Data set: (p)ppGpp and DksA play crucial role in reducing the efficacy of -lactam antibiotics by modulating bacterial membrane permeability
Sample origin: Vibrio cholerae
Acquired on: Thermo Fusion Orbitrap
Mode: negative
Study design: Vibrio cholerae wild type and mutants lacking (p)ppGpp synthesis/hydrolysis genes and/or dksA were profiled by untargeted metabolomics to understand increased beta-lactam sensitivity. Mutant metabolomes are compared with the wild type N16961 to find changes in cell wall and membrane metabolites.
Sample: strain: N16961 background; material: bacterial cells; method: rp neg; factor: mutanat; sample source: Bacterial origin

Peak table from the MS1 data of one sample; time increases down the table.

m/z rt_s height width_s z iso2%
299.9311 356 3.3e3 11 - -
115.0147 356 3.2e3 12 - -
315.8777 356 2.6e3 18 - -
134.0471 357 2.9e4 55 - -
137.0243 357 2.2e4 11 - -
88.9879 357 3.2e3 27 - -
138.0559 359 2.1e4 7 - -
152.9784 359 1.9e4 149 - -
177.9570 359 1.4e4 218 - -
90.9952 359 7.3e3 21 - -
91.2349 359 6.4e3 23 - -
174.8282 359 5.3e3 18 - -
185.8656 359 3.4e3 19 - -
117.9190 359 3.4e3 12 - -
136.8629 361 7.4e3 44 - -
222.9500 361 4.2e3 11 - -
88.0120 361 3.2e3 19 - -
68.9955 361 2.6e3 20 - -
139.0763 363 2.6e4 18 - -
199.0976 363 4.7e3 32 - -
650.8688 363 4.4e3 44 - -
139.0399 363 4.1e3 32 - -
345.8940 363 4.0e3 28 - -
524.8492 363 3.6e3 11 - -
806.1324 364 2.0e4 5 - -
259.1301 364 2.0e4 9 - -
314.2088 364 8.9e3 16 - -
439.8885 364 7.4e3 211 - -
199.8493 364 3.8e3 25 - -
184.9503 364 3.2e3 14 - -
145.9416 364 3.0e3 14 - -
130.9440 366 3.4e4 9 - -
195.8552 366 6.4e3 67 - -
227.9669 366 4.1e3 73 - -
578.8689 366 3.1e3 28 - -
91.2348 368 8.4e3 9 - -
90.7729 368 7.3e3 27 - -
576.8641 368 4.0e3 16 - -
334.8804 368 3.8e3 53 - -
112.9706 368 3.2e3 14 - -
